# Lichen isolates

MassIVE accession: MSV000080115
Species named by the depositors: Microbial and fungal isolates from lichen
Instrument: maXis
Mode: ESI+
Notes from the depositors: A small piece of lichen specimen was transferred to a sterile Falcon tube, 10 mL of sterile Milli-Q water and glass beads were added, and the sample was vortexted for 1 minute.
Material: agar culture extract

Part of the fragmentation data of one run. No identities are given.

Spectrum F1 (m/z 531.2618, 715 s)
531.2545 <10000>
422.1888 <1094>
425.1808 <1039>
529.2651 <971>
285.0180 <766>
418.1376 <739>
230.0961 <711>
344.0418 <698>
397.0715 <698>
374.0360 <684>
527.9472 <684>
488.1561 <670>
195.9836 <657>
426.2019 <657>
456.1295 <657>
290.0398 <643>
99.0090 <629>
293.2007 <629>
344.2449 <629>
441.1558 <629>
163.0195 <616>
272.1790 <616>

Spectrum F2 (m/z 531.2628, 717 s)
531.2551 <10000>
367.2157 <733>
371.6801 <688>
260.1589 <676>
452.1003 <620>
400.2348 <609>
157.1123 <575>
159.1195 <575>
317.0635 <552>
172.1212 <541>
228.0747 <507>
226.9460 <485>
415.4802 <485>
403.2187 <474>
473.4858 <474>
133.0978 <462>
278.0883 <462>
279.1215 <451>
375.1801 <440>
494.4268 <440>
297.1707 <428>
368.0973 <428>

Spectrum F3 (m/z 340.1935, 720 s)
340.1914 <10000>
338.3018 <4653>
216.0666 <2773>
230.0774 <1172>
245.0969 <1047>
244.0966 <1022>
256.0972 <883>
306.9363 <795>
259.1109 <681>
302.2296 <681>
243.8894 <668>
284.1256 <656>
279.0724 <630>
226.0061 <618>
148.0742 <605>
308.1509 <593>
258.1116 <580>
236.1286 <567>
245.1374 <567>
198.1214 <555>
229.8703 <555>
261.1171 <555>

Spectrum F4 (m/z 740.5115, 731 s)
338.3023 <10000>
339.2971 <2544>
354.2138 <1926>
425.1969 <1212>
340.3157 <1136>
427.2017 <931>
426.1964 <855>
338.0476 <649>
238.0990 <617>
500.3090 <563>
84.0147 <541>
150.0611 <530>
167.1651 <509>
187.1037 <509>
58.0535 <476>
187.0683 <476>
335.8920 <465>
546.6552 <454>
258.1120 <444>
422.2181 <422>
118.9513 <400>
449.9369 <400>

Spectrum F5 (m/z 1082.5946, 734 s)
376.1879 <10000>
729.3852 <3564>
730.3903 <2358>
377.1892 <2216>
731.3903 <897>
378.1892 <751>
394.1991 <669>
379.1973 <321>
354.2005 <284>
375.9288 <257>
395.2024 <213>
376.6859 <205>

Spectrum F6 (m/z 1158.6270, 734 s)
354.2049 <10000>
355.2091 <1863>
356.2069 <1102>
805.4144 <734>
259.1353 <514>
403.2140 <467>
662.3334 <467>
315.1557 <447>
1113.4932 <447>
341.1770 <427>
717.3697 <427>
806.4137 <421>
1131.5453 <407>
94.9677 <400>
171.0813 <400>
351.8426 <394>
796.3427 <381>
139.0365 <374>
573.2916 <374>
306.8490 <367>
629.3269 <347>
807.4221 <347>

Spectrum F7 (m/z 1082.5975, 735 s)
376.1879 <10000>
729.3857 <3904>
377.1913 <2695>
730.3877 <1858>
394.1989 <752>
731.3938 <704>
378.1935 <288>
732.3989 <213>

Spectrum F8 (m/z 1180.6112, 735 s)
425.1916 <10000>
827.3924 <8232>
828.3952 <2839>
426.1909 <2218>
829.4124 <1864>
451.2131 <1638>
354.2151 <1031>
399.1823 <1031>
452.2153 <975>
263.0179 <946>
427.1981 <847>
630.1042 <833>
827.1014 <791>
376.7746 <706>
530.1271 <678>
824.4591 <678>
375.1769 <635>
783.7141 <635>
151.1626 <621>
745.3485 <621>
298.0743 <607>
355.1973 <607>

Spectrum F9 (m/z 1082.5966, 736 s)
376.1876 <10000>
729.3839 <5566>
730.3895 <2512>
377.1905 <2389>
394.1936 <989>
731.3906 <766>
378.1960 <351>
395.1999 <323>
395.1666 <305>
344.9768 <228>
379.1908 <223>
185.1729 <219>
376.2498 <214>
675.7515 <214>
290.8610 <210>
355.2102 <210>
728.3890 <210>
189.1428 <205>
145.8198 <201>
254.7526 <201>
318.2451 <201>
707.4316 <201>

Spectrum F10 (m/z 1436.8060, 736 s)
376.1874 <10000>
729.3857 <5781>
730.3912 <2795>
377.1892 <1989>
731.3951 <895>
1082.5825 <516>
1083.6193 <502>
394.1920 <461>
732.3984 <385>
294.8391 <344>
839.2746 <344>
902.3136 <337>
425.1840 <330>
1080.9243 <323>
377.0459 <316>
395.1966 <303>
259.8799 <296>
351.2115 <296>
362.1685 <296>
377.7756 <296>
733.3932 <296>
228.8301 <289>

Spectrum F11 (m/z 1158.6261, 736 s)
354.2050 <10000>
355.2106 <4609>
717.3763 <1475>
806.4157 <1451>
219.1143 <1337>
1113.5225 <1313>
184.8887 <1290>
1158.6212 <1290>
215.1755 <1267>
399.1847 <1129>
828.4066 <1106>
425.1980 <1083>
729.4153 <1083>
289.1509 <1060>
139.0387 <1037>
812.3965 <1037>
1153.4805 <1014>
229.0198 <945>
353.9921 <945>
719.4088 <945>
146.8816 <922>
237.1846 <922>

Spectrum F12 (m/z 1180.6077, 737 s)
425.1920 <10000>
827.4010 <7998>
828.3956 <3228>
426.1945 <2825>
399.1764 <2456>
829.3970 <1947>
400.1789 <1438>
428.2057 <1316>
353.0960 <1193>
451.2127 <1088>
827.5136 <1017>
1000.4246 <877>
826.8949 <842>
130.9415 <807>
286.1552 <807>
199.8759 <789>
398.2865 <772>
426.2476 <772>
530.6952 <772>
537.0553 <772>
666.2394 <772>
828.9680 <737>

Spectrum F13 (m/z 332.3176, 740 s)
332.3138 <10000>
330.2978 <3337>
284.2966 <1294>
320.3827 <970>
252.2650 <927>
135.1147 <809>
118.0889 <765>
268.1360 <765>
181.9184 <735>
178.0388 <706>
195.1210 <691>
264.9548 <647>
285.8792 <647>
126.9010 <632>
187.1472 <603>
197.9755 <603>
269.2452 <603>
313.8753 <603>
255.0799 <588>
312.2837 <588>
330.3521 <573>
161.9491 <559>

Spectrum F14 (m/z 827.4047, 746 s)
425.1909 <10000>
426.1948 <2957>
399.1771 <1670>
337.1457 <858>
400.1741 <532>
427.1946 <495>
358.6573 <488>
451.2014 <480>
759.8972 <466>
425.7049 <436>
138.1246 <414>
63.0943 <384>
294.0938 <384>
338.1414 <384>
475.2536 <377>
695.3642 <370>
306.1265 <355>
381.1515 <355>
125.0954 <347>
452.2115 <347>
779.8715 <347>
825.5881 <340>

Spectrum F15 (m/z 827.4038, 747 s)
425.1909 <10000>
426.1958 <2878>
399.1744 <1560>
337.1402 <820>
477.2159 <780>
400.1777 <585>
451.2056 <558>
427.1953 <471>
781.1406 <397>
213.0493 <383>
406.1415 <377>
307.1517 <370>
481.2888 <363>
380.1891 <356>
411.2515 <356>
713.1437 <350>
202.0595 <343>
425.2820 <343>
148.9365 <336>
338.1678 <330>
182.8159 <309>
279.7437 <309>

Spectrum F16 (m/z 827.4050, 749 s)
425.1889 <10000>
426.1956 <3843>
399.1717 <2062>
337.1356 <1147>
427.1958 <1035>
451.2017 <662>
260.1657 <578>
573.2014 <513>
825.7968 <513>
404.2151 <476>
228.0661 <466>
481.2793 <466>
400.1823 <448>
743.0354 <448>
291.1293 <439>
309.0981 <439>
446.0023 <429>
775.8496 <429>
398.2748 <410>
425.1310 <410>
531.9938 <392>
624.3071 <392>

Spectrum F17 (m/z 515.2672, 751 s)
515.2648 <10000>
340.2010 <1191>
475.5287 <1029>
199.1227 <1011>
346.1167 <956>
421.3557 <920>
148.0394 <884>
147.0772 <848>
415.3228 <812>
449.6541 <794>
202.0550 <758>
364.0652 <758>
200.1491 <740>
445.1748 <722>
143.1167 <704>
247.1075 <686>
330.1896 <668>
332.9403 <668>
450.1819 <541>

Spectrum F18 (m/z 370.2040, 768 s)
370.2011 <10000>
354.2068 <4731>
216.0652 <3442>
232.0613 <1729>
338.1711 <1658>
230.0792 <1643>
284.1305 <1572>
242.0798 <1261>
217.0624 <1161>
256.0950 <1105>
254.0747 <1091>
217.0862 <1006>
286.0071 <892>
282.1165 <850>
350.1755 <822>
120.0238 <765>
355.2101 <765>
139.0482 <751>
149.0800 <751>
297.1540 <751>
107.0460 <737>
368.6937 <737>

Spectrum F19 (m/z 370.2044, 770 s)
370.2008 <10000>
354.2070 <1742>
284.1289 <1561>
270.1103 <1458>
339.1794 <1432>
216.0607 <1355>
228.0632 <1200>
242.0807 <1135>
285.1395 <1071>
243.0799 <1045>
229.0713 <903>
232.0638 <903>
353.1923 <761>
295.1265 <748>
173.0969 <723>
230.0815 <723>
257.0987 <710>
296.1414 <710>
107.0852 <697>
228.0962 <697>
202.0458 <671>
330.8155 <671>

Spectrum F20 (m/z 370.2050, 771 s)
370.2021 <10000>
242.0826 <2710>
339.1835 <1331>
338.1730 <1281>
284.1351 <1084>
368.2253 <1047>
256.0978 <997>
352.2023 <973>
255.0868 <923>
216.0634 <887>
243.0871 <801>
232.0526 <726>
109.1008 <714>
153.0678 <714>
228.1176 <702>
239.1478 <677>
136.1232 <616>
346.0838 <616>
147.0001 <603>
214.0592 <603>
240.0998 <591>
203.0544 <579>

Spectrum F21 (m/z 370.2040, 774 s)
370.2017 <10000>
242.0839 <1678>
297.1465 <952>
216.0622 <804>
256.0954 <775>
338.1742 <775>
229.0684 <736>
228.0574 <677>
270.1085 <657>
284.1205 <599>
307.1631 <550>
197.1366 <520>
231.0851 <510>
121.1080 <500>
198.1243 <500>
350.2691 <500>
159.0471 <481>
230.0775 <481>
283.1503 <481>
258.1089 <471>
107.0483 <461>
215.0620 <461>

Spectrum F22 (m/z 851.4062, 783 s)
437.1927 <10000>
438.1979 <2104>
439.2033 <1494>
207.1131 <220>
440.2020 <220>
338.7582 <208>

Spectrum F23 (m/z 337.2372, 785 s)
337.2341 <10000>
239.1596 <1179>
335.1883 <763>
284.9814 <707>
335.2830 <595>
329.0981 <561>
181.0899 <550>
179.0867 <539>
278.1750 <539>
166.0424 <528>
245.0903 <528>
127.0378 <494>
173.0759 <460>
179.9053 <415>
300.1526 <359>

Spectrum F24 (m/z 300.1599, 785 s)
300.1573 <10000>
283.1552 <1086>
240.1705 <440>
260.0439 <357>
211.0874 <344>
277.1073 <344>
268.1231 <337>
158.9993 <323>
175.0479 <316>
298.3012 <302>
116.9627 <289>
138.0549 <289>
237.9087 <282>
257.2463 <282>
147.0820 <261>
240.0039 <261>
276.3260 <261>
239.1606 <254>
239.1998 <254>
280.2505 <254>
85.8821 <240>
291.1227 <240>

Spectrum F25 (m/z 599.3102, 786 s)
322.1378 <10000>
323.1399 <1888>
599.3081 <1833>
324.1449 <547>
340.1504 <543>
293.8833 <296>
206.7665 <287>
470.8529 <269>
233.0769 <237>
579.3028 <237>
242.8925 <233>
264.1004 <233>
300.1546 <224>
241.0287 <214>
134.9252 <210>
213.0962 <210>
315.3759 <210>
282.0526 <205>
323.0924 <205>
341.1506 <205>
552.1133 <205>
379.2048 <201>

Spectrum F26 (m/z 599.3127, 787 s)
322.1378 <10000>
323.1390 <2487>
599.3046 <2250>
340.1510 <654>
341.1506 <569>
300.1570 <473>
324.1466 <361>
223.9313 <241>
284.1089 <233>
278.1772 <229>
213.9659 <225>
573.1691 <225>
318.1675 <217>
166.9671 <208>
321.1994 <208>
139.8663 <204>

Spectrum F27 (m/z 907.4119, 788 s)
907.4041 <10000>
613.2304 <1218>
633.2391 <1207>
282.1442 <1159>
299.1487 <1060>
905.4064 <1020>
298.1444 <715>
372.0806 <499>
631.2275 <499>
611.2988 <495>
300.1565 <477>
634.2415 <459>
608.2527 <425>
614.2370 <407>
635.2424 <367>
632.2515 <319>
283.1472 <286>
630.3646 <242>
870.4518 <224>
593.2835 <220>
721.1940 <220>
281.1227 <216>

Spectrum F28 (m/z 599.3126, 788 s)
322.1384 <10000>
599.3075 <2189>
323.1421 <1182>
340.1478 <502>
324.1419 <476>
182.1414 <233>
463.6854 <218>
328.6580 <200>

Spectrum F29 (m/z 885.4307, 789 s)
608.2552 <10000>
609.2563 <4343>
885.4237 <4084>
626.2659 <823>
606.2579 <785>
610.2604 <724>
611.2637 <469>
883.4316 <389>
627.2667 <301>
607.2589 <284>
278.1764 <225>

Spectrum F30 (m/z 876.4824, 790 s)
322.1393 <10000>
599.3074 <5039>
600.3094 <1637>
323.1416 <1268>
601.3113 <349>
340.1478 <323>

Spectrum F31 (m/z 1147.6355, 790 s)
611.2991 <10000>
870.4578 <8154>
612.3026 <3818>
593.2905 <3394>
871.4622 <3369>
322.1377 <3354>
594.2897 <2502>
599.3066 <2104>
629.3093 <1757>
872.4672 <1149>
1147.6183 <754>
630.3134 <699>
600.3073 <672>
613.3029 <629>
888.4651 <446>
595.2962 <428>
614.2955 <406>
874.4628 <333>
615.2886 <324>
875.4479 <324>
323.1351 <305>
261.1201 <272>

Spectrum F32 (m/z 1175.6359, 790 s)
621.2893 <10000>
622.2913 <4087>
898.4543 <2397>
899.4566 <1437>
623.2919 <924>
322.1365 <730>
905.4113 <411>
900.4640 <326>
616.2775 <298>
895.4654 <234>
624.3010 <211>

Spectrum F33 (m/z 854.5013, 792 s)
300.1569 <10000>
577.3247 <2800>
301.1604 <2395>
578.3263 <1567>
318.1650 <1069>
579.3303 <540>
283.1573 <305>
302.1631 <298>
319.1644 <263>
576.2562 <241>

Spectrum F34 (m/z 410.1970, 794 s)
392.1846 <10000>
410.1927 <5400>
393.1903 <3542>
288.1563 <2195>
289.1522 <741>
407.1726 <722>
364.1822 <703>
323.2393 <587>
208.1196 <539>
258.1185 <539>
394.1866 <529>
322.1396 <520>
123.1137 <510>
198.0933 <510>
317.8338 <510>
393.2989 <510>
301.1749 <500>
370.1094 <481>
391.1686 <471>
392.0516 <471>
408.0338 <471>
408.1763 <462>

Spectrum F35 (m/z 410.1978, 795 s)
392.1822 <10000>
410.1941 <7417>
393.1840 <2421>
288.1574 <2157>
364.1848 <1429>
394.1899 <771>
289.1591 <506>
365.1908 <313>
257.1118 <254>
349.1742 <216>

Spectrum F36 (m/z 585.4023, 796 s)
585.3981 <10000>
369.2251 <2157>
370.2253 <536>
497.7654 <252>
307.3125 <229>
377.3425 <229>
424.8557 <229>
388.9086 <224>
577.7703 <224>
354.2093 <220>
329.7662 <215>
412.1767 <215>
480.7028 <215>
309.1785 <211>
351.0772 <211>
488.9812 <211>
314.9904 <206>
410.1750 <206>
155.0685 <202>
214.0820 <202>
319.0907 <202>
239.7756 <197>

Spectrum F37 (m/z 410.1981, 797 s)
392.1827 <10000>
410.1938 <5054>
393.1864 <2205>
288.1563 <1896>
364.1853 <1249>
289.1604 <462>
394.1892 <344>
365.1837 <296>
391.1881 <290>
349.1688 <252>

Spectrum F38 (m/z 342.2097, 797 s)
300.1548 <10000>
342.2072 <2383>
301.1587 <2021>
179.1054 <1896>
138.1414 <975>
177.9910 <956>
265.2466 <956>
164.1118 <939>
151.0795 <920>
247.7492 <903>
268.1232 <903>
152.1161 <884>
202.0825 <848>
335.1665 <848>
225.1479 <794>
301.0990 <794>
303.1366 <794>
195.1155 <776>
236.1621 <776>
109.1027 <758>
290.0302 <758>
324.1958 <740>

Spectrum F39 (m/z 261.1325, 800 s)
261.1302 <10000>
140.0333 <677>
174.8925 <664>
175.1453 <652>
201.0313 <639>
247.8055 <602>
218.1521 <589>
111.0027 <564>
234.1019 <551>
182.0446 <539>
146.1012 <514>
199.8591 <514>
131.0896 <501>
238.0406 <501>
211.9500 <476>
259.0785 <476>
123.0430 <464>
231.2481 <464>
242.0060 <464>

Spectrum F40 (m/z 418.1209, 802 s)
395.1025 <10000>
377.0934 <6392>
378.0869 <2344>
396.1024 <1781>
393.1038 <1344>
122.0668 <1328>
249.9862 <1219>
375.0935 <1188>
283.0111 <1156>
233.9818 <1141>
344.0717 <1125>
315.9909 <984>
45.9585 <922>
294.2311 <844>
353.1014 <844>
166.0516 <828>
249.0140 <828>
393.3565 <812>
245.0681 <797>
286.0070 <797>
190.0856 <781>
262.9854 <781>

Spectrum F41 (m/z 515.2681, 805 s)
476.2784 <10000>
239.1557 <8495>
487.2591 <8223>
233.1223 <7812>
282.1560 <7674>
362.9152 <7124>
438.8769 <7124>
498.2586 <6985>
150.1317 <6852>
493.2156 <6574>
513.2598 <6574>
488.2819 <6302>
350.1457 <6163>
426.1490 <6030>
441.0937 <6030>
474.9254 <6030>
297.1849 <5755>
421.3595 <5755>
476.0538 <5755>
69.0680 <5616>
201.0877 <5616>
437.8559 <5616>

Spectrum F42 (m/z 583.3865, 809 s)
583.3790 <10000>
516.2717 <1942>
367.2068 <1909>
515.2699 <1877>
368.2100 <1780>
369.2218 <1198>
537.2314 <1165>
370.2321 <1133>
238.0840 <922>
226.1288 <906>
475.6725 <906>
338.2786 <890>
306.1071 <874>
319.0629 <874>
567.3466 <874>
417.1992 <858>
514.5035 <858>
481.1140 <793>
194.8490 <760>
204.0283 <760>
278.1821 <745>
481.3018 <745>

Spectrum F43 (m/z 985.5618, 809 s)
493.2811 <10000>
247.1459 <3110>
677.3324 <2266>
346.2087 <2195>
219.1461 <2068>
295.1399 <2068>
199.1418 <1960>
494.2879 <1763>
515.2591 <1511>
296.1521 <1439>
394.2166 <1367>
659.3245 <1367>
120.0821 <1151>
297.1476 <1097>
187.0277 <1043>
478.2772 <1043>
293.1743 <1025>
248.0974 <1007>
660.3318 <1007>
678.3416 <1007>
347.1943 <989>
162.9666 <971>

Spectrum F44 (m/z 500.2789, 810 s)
500.2757 <10000>
457.2320 <4358>
164.0084 <3152>
337.2755 <1931>
458.2375 <1665>
195.0047 <1271>
145.9995 <1118>
120.9678 <1093>
338.2799 <1055>
245.0130 <839>
133.1006 <673>
164.0458 <661>
93.0708 <635>
497.2694 <635>
336.3634 <623>
404.9966 <623>
240.0074 <610>
457.0115 <584>
384.1359 <546>
475.1955 <546>
97.0035 <534>
123.1272 <534>

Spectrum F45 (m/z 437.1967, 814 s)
437.1915 <10000>
331.2861 <639>
408.1289 <629>
384.1856 <607>
156.9878 <585>
263.9805 <563>
233.9709 <542>
162.9994 <509>
210.9138 <509>
262.9919 <509>
210.0793 <498>
375.1844 <498>
307.8571 <488>
384.2832 <488>
410.1428 <488>
136.0719 <477>
191.1078 <477>
305.1114 <477>
384.3105 <477>
193.2378 <466>
252.1417 <455>
349.2077 <455>

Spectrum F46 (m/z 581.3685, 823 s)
581.3649 <10000>
367.2090 <4548>
579.3063 <1049>
486.2794 <827>
473.1627 <739>
456.1948 <724>
344.2018 <694>
475.0392 <694>
170.9123 <679>
554.2253 <679>
534.0902 <665>
300.1548 <635>
499.7357 <635>
402.1138 <620>
337.2765 <605>
378.0706 <605>
436.5085 <591>
237.1485 <576>
246.0296 <576>
343.1760 <576>
179.0710 <561>
281.9995 <561>

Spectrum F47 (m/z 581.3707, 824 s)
581.3626 <10000>
367.2084 <2306>
559.2883 <1813>
171.1071 <1186>
533.6245 <1005>
360.9764 <939>
208.1452 <923>
447.0072 <873>
245.1339 <857>
391.7950 <807>
567.7200 <807>
461.2622 <775>
521.0603 <775>
354.2018 <758>
483.2788 <758>
540.7006 <758>
206.0514 <742>
369.1974 <742>
578.3446 <742>
322.0163 <725>
350.9505 <725>
365.1061 <725>

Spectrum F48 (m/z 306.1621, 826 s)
174.9847 <10000>
260.1112 <8887>
304.3273 <8887>
239.1567 <8521>
245.1184 <8148>
191.0666 <7961>
280.8704 <7595>
184.0697 <7408>
200.8592 <7408>
226.7425 <7225>
263.1502 <6482>

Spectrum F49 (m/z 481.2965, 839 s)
481.2934 <10000>
479.4375 <1664>
479.3617 <263>
405.3696 <172>
462.4349 <170>
404.7489 <164>
420.2791 <161>
329.0415 <158>
470.4096 <158>
372.9609 <147>
478.2754 <144>
271.1208 <141>
379.3222 <141>
392.9043 <138>
461.4205 <138>
462.2777 <133>
475.2265 <133>
139.0322 <130>
223.2741 <130>
423.3613 <130>
465.1536 <130>
334.9162 <127>

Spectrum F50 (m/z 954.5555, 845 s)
481.2935 <10000>
483.3047 <4026>
476.2713 <3774>
482.2930 <3452>
477.2885 <2064>
474.2563 <2013>
202.0556 <1743>
475.2642 <1675>
484.3102 <1675>
496.2541 <1658>
497.2522 <981>
218.9648 <931>
385.2135 <846>
479.3091 <846>
429.3158 <829>
438.3614 <795>
476.0509 <795>
270.0991 <745>
370.2098 <745>
481.3636 <745>
498.2531 <745>
415.4780 <728>

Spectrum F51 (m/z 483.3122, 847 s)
483.3089 <10000>
481.2868 <2798>
462.4215 <1141>
240.1456 <1033>
284.2326 <842>
481.4305 <815>
254.1367 <707>
389.2952 <707>
398.8468 <693>
443.3063 <666>
143.0904 <652>
407.2803 <638>
205.0955 <598>
481.4756 <598>
124.9423 <584>
372.2833 <584>
445.0989 <571>
451.3648 <571>
461.0657 <571>
121.1144 <557>
322.1342 <557>
464.1479 <557>

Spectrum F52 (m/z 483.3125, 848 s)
483.3069 <10000>
481.4345 <2057>
480.4410 <1674>
481.2971 <1050>
407.2950 <851>
446.0521 <837>
61.0512 <752>
401.1870 <752>
121.1033 <723>
199.0493 <723>
349.1962 <709>
425.3055 <709>
263.1679 <667>
297.2360 <667>
185.0590 <652>
225.1595 <652>
268.2171 <652>
127.1206 <638>
141.1257 <624>
280.3365 <624>
480.2661 <610>
418.0970 <582>

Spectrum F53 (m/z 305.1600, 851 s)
190.8685 <10000>
178.0600 <7790>
182.0768 <7661>
265.1169 <7403>
208.8868 <6626>
267.1722 <6626>
177.1704 <6363>
217.1127 <6363>
265.9439 <6363>
177.9060 <6234>
156.8881 <6105>
267.0323 <5976>
246.1884 <5585>
191.0143 <5453>
152.8706 <5325>

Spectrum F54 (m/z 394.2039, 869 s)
394.2003 <10000>
392.1877 <1547>
237.0442 <1132>
353.2033 <1038>
241.0786 <1019>
389.7619 <1019>
295.2194 <944>
329.2577 <944>
375.1815 <906>
391.1895 <849>
156.0668 <811>
377.0961 <811>
391.2604 <792>
391.3155 <773>
236.0157 <736>
212.1098 <717>
249.1775 <717>
367.0988 <717>
305.8636 <698>
361.2610 <698>
157.0331 <679>
369.2030 <679>

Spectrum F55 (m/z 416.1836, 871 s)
416.1821 <10000>
395.1053 <3401>
377.0856 <2030>
393.1841 <1171>
328.0239 <984>
233.9924 <934>
283.0334 <760>
161.1324 <747>
300.0955 <635>
248.0005 <623>
261.9795 <610>
315.1504 <610>
345.2515 <610>
244.9508 <598>
270.2626 <598>
292.3097 <585>
391.1969 <585>
130.0619 <560>
221.9801 <548>
223.1817 <548>
235.9621 <548>
374.1107 <548>

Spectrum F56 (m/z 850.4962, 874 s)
479.2742 <10000>
480.2827 <4802>
481.2792 <1198>
391.1913 <992>
394.1948 <857>
339.2814 <619>
416.1758 <619>
395.1972 <579>
482.2813 <547>
483.3035 <508>
847.4633 <508>
482.3315 <460>
447.4782 <444>
479.1719 <428>
479.3599 <428>
471.2365 <421>
285.2197 <405>
211.7498 <397>
414.2640 <397>
425.8815 <397>
176.9937 <389>
457.2072 <389>

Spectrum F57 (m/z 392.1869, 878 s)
392.1851 <10000>
389.1734 <542>
285.1167 <433>
389.2476 <403>
205.0876 <387>
304.1709 <387>
325.2650 <379>
376.6867 <379>
296.1094 <364>
348.1385 <356>
242.8124 <348>
268.1335 <348>
126.0977 <341>
146.1665 <341>
226.0453 <341>
356.9427 <341>
381.6786 <341>
362.1053 <333>
390.6821 <333>
206.0692 <317>
233.0653 <317>
239.2312 <317>

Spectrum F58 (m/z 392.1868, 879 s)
392.1832 <10000>
389.1773 <685>
305.1089 <300>
349.3419 <300>
291.2381 <280>
127.0827 <270>
253.1701 <270>
348.1293 <270>
137.9848 <255>
390.1991 <255>
213.0322 <250>
377.0916 <250>
313.1812 <245>
330.2836 <245>
344.8404 <245>
389.6721 <245>
323.2464 <240>
359.1073 <240>
124.1117 <235>
353.2043 <235>
247.9937 <225>
351.1671 <225>

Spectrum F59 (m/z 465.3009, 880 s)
465.2959 <10000>
463.2861 <1070>
425.7262 <746>
129.9754 <684>
409.3736 <634>
87.9044 <622>
299.8811 <609>
315.9523 <609>
289.9895 <597>
161.9948 <547>
350.0193 <547>
389.6787 <535>
416.1182 <535>
277.1172 <522>
358.2027 <522>
410.1592 <510>
445.3134 <510>
463.2649 <510>
159.9292 <497>
196.0564 <485>
195.9895 <473>
408.3192 <473>

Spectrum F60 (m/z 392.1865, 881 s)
392.1832 <10000>
389.2699 <829>
373.2017 <580>
212.2572 <570>
389.1835 <549>
383.8580 <518>
344.0497 <508>
179.0920 <497>
238.0252 <497>
305.1323 <497>
332.3556 <497>
107.0440 <466>
390.1728 <466>
222.8660 <446>
324.2955 <435>
360.6589 <435>
247.1449 <425>
295.2187 <425>
306.1274 <425>
359.2957 <425>
390.1310 <425>
374.1755 <414>

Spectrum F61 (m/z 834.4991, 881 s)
392.1830 <10000>
465.2960 <9282>
393.1848 <3347>
466.2990 <3333>
391.1867 <1930>
393.2585 <901>
394.1916 <629>
467.3041 <601>
391.8187 <462>
389.1658 <395>
483.2997 <362>
361.8316 <356>
371.7919 <328>
305.1134 <306>
485.2549 <306>
390.1720 <295>
389.2013 <289>
132.1285 <278>
298.1395 <278>
307.1242 <278>
141.1259 <273>
391.2977 <273>

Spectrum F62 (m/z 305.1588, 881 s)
305.1559 <10000>
259.1437 <2163>
250.1400 <1346>
268.1512 <1094>
241.1354 <986>
235.1384 <829>
182.0741 <697>
200.1007 <685>
267.1299 <673>
218.0874 <649>
229.0560 <649>
254.0257 <649>
251.1412 <637>
293.2147 <613>
160.1079 <589>
265.1622 <589>
255.0291 <577>
237.1356 <565>
246.1602 <565>
291.1190 <565>
143.0856 <553>
168.0617 <553>

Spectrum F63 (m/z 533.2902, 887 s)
465.2954 <10000>
533.2851 <2366>
466.2973 <1895>
467.2975 <942>
483.3009 <921>
403.2189 <621>
314.2383 <535>
369.2668 <535>
443.2445 <514>
464.2548 <503>
531.3351 <503>
465.2246 <493>
117.0701 <471>
476.7745 <461>
463.1619 <439>
265.9631 <428>
462.2756 <428>
466.1708 <428>
280.9835 <417>
373.9091 <407>
312.6949 <396>
319.1901 <396>
